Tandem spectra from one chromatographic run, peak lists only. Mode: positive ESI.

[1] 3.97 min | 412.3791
Intense (>40%): [100.1138]
Moderate (10-40%): [88.1132 / 395.3868 / 83.0871 / 325.2837]
Faint (<10%): [88.0784 / 367.3069 / 395.2448 / 55.0582 / 210.1487]

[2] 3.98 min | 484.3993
Intense (>40%): [484.3924]
Faint (<10%): [100.1171 / 364.2607 / 187.1504]

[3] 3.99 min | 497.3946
Intense (>40%): [497.3900]
Moderate (10-40%): [184.0717 / 59.0647 / 415.2735 / 398.1966 / 479.3468 / 390.9131]
Faint (<10%): [128.9586]

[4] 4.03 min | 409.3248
Intense (>40%): [149.0235 / 392.2853 / 150.0275]
Moderate (10-40%): [167.0361 / 168.0388]
Faint (<10%): [279.1611 / 113.1324 / 100.1107 / 280.1584 / 392.3274]

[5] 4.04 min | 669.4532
Intense (>40%): [219.1738]
Moderate (10-40%): [596.3687 / 596.3502 / 100.1131]
Faint (<10%): [570.3382 / 59.0648 / 609.4056 / 652.3906 / 607.4302 / 579.4889]

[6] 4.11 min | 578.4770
Intense (>40%): [479.3718 / 578.4766]
Moderate (10-40%): [419.3511 / 561.4828 / 461.3600]
Faint (<10%): [100.1129 / 391.3197 / 543.4760 / 307.2266 / 293.2112]

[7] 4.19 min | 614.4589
Intense (>40%): [614.4617]
Moderate (10-40%): [100.1127]
Faint (<10%): [489.0560 / 579.3627 / 569.3472 / 597.4500 / 597.3216 / 351.2755 / 281.2494 / 133.0874]

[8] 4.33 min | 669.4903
Intense (>40%): [669.4901]
Moderate (10-40%): [610.4187 / 486.4271]
Faint (<10%): [570.3319 / 59.0646 / 419.2375 / 609.3846 / 584.4630 / 446.4369 / 100.1143]

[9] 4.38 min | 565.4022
Intense (>40%): [565.4039]
Faint (<10%): [478.1884 / 548.4810 / 283.2121 / 356.0754 / 159.0834 / 361.2537 / 371.1072 / 372.1060 / 431.3365]

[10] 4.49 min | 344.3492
Intense (>40%): [327.0767 / 344.3496]
Moderate (10-40%): [327.0064 / 327.2050 / 98.9841 / 251.0002]
Faint (<10%): [174.9914 / 215.0261 / 251.0453 / 152.0580]

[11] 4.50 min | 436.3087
Intense (>40%): [419.1642 / 376.2891]
Moderate (10-40%): [391.2866 / 149.0235 / 419.3156]
Faint (<10%): [418.3424 / 167.0361 / 261.1429 / 353.2181 / 337.1736]

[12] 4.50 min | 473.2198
Intense (>40%): [417.1585 / 473.2213]
Moderate (10-40%): [361.0954 / 147.0204]
Faint (<10%): [229.0016 / 305.0332 / 165.0318 / 147.1167 / 210.9917 / 117.0102]

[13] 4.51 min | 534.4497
Intense (>40%): [435.3383 / 418.1595 / 534.4468 / 433.1638]
Moderate (10-40%): [397.0491 / 439.1223 / 100.1135 / 517.1494 / 427.0812 / 362.3679]

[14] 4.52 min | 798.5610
Intense (>40%): [798.5554]
Moderate (10-40%): [780.5513 / 184.0735]
Faint (<10%): [391.2821 / 149.0217 / 167.0336 / 781.4070 / 781.3840 / 217.1569 / 742.4408]

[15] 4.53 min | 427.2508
Intense (>40%): [427.2484]
Moderate (10-40%): [179.0008 / 164.9847 / 261.0780]
Faint (<10%): [247.0680 / 100.1127 / 323.0280 / 247.0572 / 329.1422 / 101.1132]

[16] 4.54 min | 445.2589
Intense (>40%): [427.2533]
Moderate (10-40%): [341.0035 / 247.0656]
Faint (<10%): [179.0011 / 307.2955 / 348.9881 / 362.2274 / 167.0620 / 164.9805 / 128.9525]

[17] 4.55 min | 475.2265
Intense (>40%): [419.1627 / 475.2245]
Moderate (10-40%): [418.1614]
Faint (<10%): [147.0203 / 363.0996 / 417.1540 / 362.1018 / 361.0953 / 229.0033 / 165.0293]

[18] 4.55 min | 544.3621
Intense (>40%): [544.3636 / 100.1132]
Moderate (10-40%): [509.3344 / 484.1224]
Faint (<10%): [83.0854]

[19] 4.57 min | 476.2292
Intense (>40%): [420.1660 / 417.1572 / 476.2263 / 419.1645]
Moderate (10-40%): [362.1028 / 279.1172 / 459.2799 / 336.1933]
Faint (<10%): [418.1577 / 417.1837]

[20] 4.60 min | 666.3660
Intense (>40%): [621.3079 / 666.3657]
Moderate (10-40%): [509.1836]
Faint (<10%): [565.2453 / 453.1245 / 433.1551 / 335.1772 / 279.1135 / 271.2046 / 223.0526]

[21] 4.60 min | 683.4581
Intense (>40%): [623.3126]
Moderate (10-40%): [567.2498 / 622.3116 / 511.1870]
Faint (<10%): [510.1915 / 566.2481 / 509.1833 / 624.4374 / 500.4412 / 621.2991]

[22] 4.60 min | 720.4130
Intense (>40%): [720.4110]
Moderate (10-40%): [621.3079 / 100.1138]
Faint (<10%): [83.0876 / 718.1083 / 509.1872 / 565.2461 / 55.0576]

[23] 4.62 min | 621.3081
Intense (>40%): [621.3063 / 509.1827 / 565.2454]
Moderate (10-40%): [453.1212 / 335.1770 / 279.1143 / 223.0515 / 271.2056]
Faint (<10%): [433.1531 / 397.0594]

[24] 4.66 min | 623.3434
Intense (>40%): [511.1910 / 567.2524 / 510.1871]
Moderate (10-40%): [455.1281 / 223.0521 / 454.1241 / 566.2513 / 280.1185 / 224.0547 / 336.1807]

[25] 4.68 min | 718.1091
Intense (>40%): [184.0726 / 556.5425]
Moderate (10-40%): [98.0986 / 97.0794]
Faint (<10%): [81.0754]

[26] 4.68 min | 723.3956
Intense (>40%): [622.3115]
Moderate (10-40%): [621.3090 / 102.1292]
Faint (<10%): [100.1140 / 566.2531 / 510.1897 / 624.3204 / 509.1869 / 101.1148 / 103.1326]

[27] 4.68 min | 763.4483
Intense (>40%): [143.1545 / 763.4461]
Moderate (10-40%): [703.2956 / 143.1179]
Faint (<10%): [621.3074 / 643.2850 / 719.3165 / 722.2496 / 141.1389 / 184.0725]

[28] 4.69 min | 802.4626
Intense (>40%): [644.2960 / 182.1641]
Moderate (10-40%): [784.5734 / 643.2843 / 802.4617 / 184.0724]
Faint (<10%): [182.1290 / 99.0946 / 181.1720 / 621.3197]

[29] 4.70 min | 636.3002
Intense (>40%): [619.2970 / 621.3126 / 621.2857]
Moderate (10-40%): [337.1535 / 636.2996 / 622.3142 / 619.2653 / 565.2527]
Faint (<10%): [184.0786 / 265.1037]

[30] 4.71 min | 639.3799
Intense (>40%): [622.3104 / 566.2488]
Moderate (10-40%): [510.1871 / 509.1841 / 454.1258]
Faint (<10%): [336.1811 / 565.2470 / 335.1775 / 279.1150 / 280.1186]

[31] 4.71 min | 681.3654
Intense (>40%): [621.3082]
Moderate (10-40%): [509.1838 / 565.2465 / 681.3718]
Faint (<10%): [453.1222 / 335.1772 / 279.1143 / 271.2061 / 223.0519 / 622.3118]

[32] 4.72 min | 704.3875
Intense (>40%): [644.2892]
Moderate (10-40%): [357.0648 / 373.0991 / 355.0692 / 431.0810 / 371.0987 / 447.1151]
Faint (<10%): [669.1716 / 643.2886 / 343.0152]

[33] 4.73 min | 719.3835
Intense (>40%): [184.0722 / 719.3899]
Faint (<10%): [99.0928 / 701.5615 / 659.2484 / 367.1026 / 701.5351 / 471.1017 / 603.1924 / 325.0818]

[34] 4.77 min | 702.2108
Intense (>40%): [702.2100 / 355.0697 / 371.1002 / 429.0875 / 445.1182]
Moderate (10-40%): [341.0181 / 281.0506 / 667.1699 / 223.0636 / 266.9985]

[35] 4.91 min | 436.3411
Intense (>40%): [436.3380 / 149.0225 / 419.3192 / 391.2782]
Moderate (10-40%): [391.2968 / 275.1668 / 353.1615 / 167.0334 / 279.1592]
Faint (<10%): [419.2106]

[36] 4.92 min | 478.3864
Intense (>40%): [88.1139]
Moderate (10-40%): [88.0770]
Faint (<10%): [428.3589 / 418.1561 / 149.0238 / 391.2857 / 428.3440 / 418.1694 / 70.0668 / 307.1841]

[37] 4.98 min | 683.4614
Intense (>40%): [683.4669 / 623.3119]
Moderate (10-40%): [623.4382 / 622.3108 / 545.2833]
Faint (<10%): [566.2364 / 621.2574 / 59.0637 / 567.2476 / 511.1904]

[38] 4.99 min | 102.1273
Intense (>40%): [102.1297 / 60.0480]
Moderate (10-40%): [60.0847]
Faint (<10%): [58.0673 / 74.0993 / 72.0844 / 61.0686 / 84.0839 / 57.0705 / 53.0054]

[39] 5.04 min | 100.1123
Intense (>40%): [55.0581 / 83.0881 / 100.1148]
Faint (<10%): [53.0418]

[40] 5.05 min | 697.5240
Intense (>40%): [697.5208]
Moderate (10-40%): [638.4485 / 514.4579]
Faint (<10%): [474.4657 / 146.9812 / 492.4720]

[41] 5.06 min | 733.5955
Intense (>40%): [675.5407]
Moderate (10-40%): [184.0730 / 733.5905]
Faint (<10%): [657.5323]

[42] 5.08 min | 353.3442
Intense (>40%): [353.3491]
Moderate (10-40%): [69.0721]
Faint (<10%): [127.0900 / 100.1180 / 252.1745 / 336.2001 / 285.2729 / 311.1761 / 85.0382 / 184.1193]

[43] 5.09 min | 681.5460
Intense (>40%): [681.5490]
Moderate (10-40%): [622.4780 / 498.4873]
Faint (<10%): [621.3170 / 621.2921 / 468.4745 / 474.4655 / 639.3269 / 509.1758 / 492.4729]

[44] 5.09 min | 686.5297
Intense (>40%): [675.5378 / 686.5259 / 638.4500 / 184.0739]
Moderate (10-40%): [514.4611]
Faint (<10%): [474.4698 / 587.3322 / 492.4890 / 656.9849 / 146.9837]

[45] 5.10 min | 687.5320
Intense (>40%): [687.5377 / 184.0729]
Moderate (10-40%): [676.5497 / 675.5500]
Faint (<10%): [639.4588 / 638.4413 / 515.4662 / 677.5635 / 677.5396 / 640.4476]

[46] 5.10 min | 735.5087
Intense (>40%): [677.5479]
Moderate (10-40%): [184.0738 / 697.5261 / 617.1817 / 676.5421 / 705.5062 / 185.0765]
Faint (<10%): [514.4588 / 638.4544 / 675.9678]

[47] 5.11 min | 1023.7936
Intense (>40%): [675.5447 / 1023.7943 / 697.5203]
Moderate (10-40%): [1005.6360 / 519.4844 / 184.0731 / 638.4459 / 698.5071 / 1005.6719]
Faint (<10%): [697.4835]

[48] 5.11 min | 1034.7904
Intense (>40%): [697.5237 / 1034.7861]
Moderate (10-40%): [638.4462]
Faint (<10%): [514.4500 / 698.5201 / 698.5554 / 697.5808 / 1013.9985]

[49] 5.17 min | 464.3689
Intense (>40%): [464.3679 / 74.0986]
Moderate (10-40%): [431.0780 / 343.0165 / 323.2087 / 447.1329 / 429.3652 / 363.2147 / 237.1417 / 447.1136]

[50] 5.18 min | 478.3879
Intense (>40%): [88.1130 / 478.3824]
Moderate (10-40%): [88.0778]
Faint (<10%): [391.2859 / 428.3651 / 461.3443 / 461.3767 / 419.3396 / 379.2088 / 450.2048]

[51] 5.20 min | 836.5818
Intense (>40%): [778.5339]
Moderate (10-40%): [836.5903 / 184.0738 / 576.5037]
Faint (<10%): [818.5961 / 575.4969 / 776.4711 / 724.5338]

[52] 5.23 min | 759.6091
Intense (>40%): [701.5576]
Moderate (10-40%): [184.0734 / 759.6046]
Faint (<10%): [683.5496]

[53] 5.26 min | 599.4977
Intense (>40%): [599.5031]
Moderate (10-40%): [313.2742]
Faint (<10%): [526.2675 / 189.1712 / 184.0720 / 91.0584 / 119.0867 / 105.0718 / 269.2247]

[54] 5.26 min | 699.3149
Intense (>40%): [184.0649 / 682.3687 / 639.1819]
Moderate (10-40%): [100.1136]

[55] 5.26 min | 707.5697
Intense (>40%): [707.5670]
Moderate (10-40%): [648.4940 / 524.4987]
Faint (<10%): [518.4904 / 500.4874 / 494.4975 / 184.0728 / 280.2535 / 494.4775 / 677.9895]

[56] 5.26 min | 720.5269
Intense (>40%): [621.3467]
Moderate (10-40%): [720.5316]
Faint (<10%): [100.1126 / 690.9980 / 518.4933 / 500.4854 / 415.1767 / 680.4326]

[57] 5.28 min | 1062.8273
Intense (>40%): [723.5412 / 701.5554 / 1062.8209]
Moderate (10-40%): [724.5388 / 184.0733 / 540.4731 / 664.4663]
Faint (<10%): [700.5247 / 721.2302 / 707.5535]

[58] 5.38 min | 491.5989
Intense (>40%): [100.1135]
Moderate (10-40%): [101.1152]
Faint (<10%): [392.2943 / 83.0885 / 165.0921 / 84.0934 / 149.0224 / 150.0315 / 431.3311 / 473.3793]

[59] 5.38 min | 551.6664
Intense (>40%): [551.6628]
Moderate (10-40%): [469.3541 / 100.1118 / 533.4865 / 464.4321 / 452.3481]
Faint (<10%): [59.0679 / 239.1538 / 59.0638]

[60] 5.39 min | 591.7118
Intense (>40%): [591.7111]
Moderate (10-40%): [100.1117 / 101.1143 / 574.4032 / 59.0630]
Faint (<10%): [573.4524]

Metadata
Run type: pooled QC
Method: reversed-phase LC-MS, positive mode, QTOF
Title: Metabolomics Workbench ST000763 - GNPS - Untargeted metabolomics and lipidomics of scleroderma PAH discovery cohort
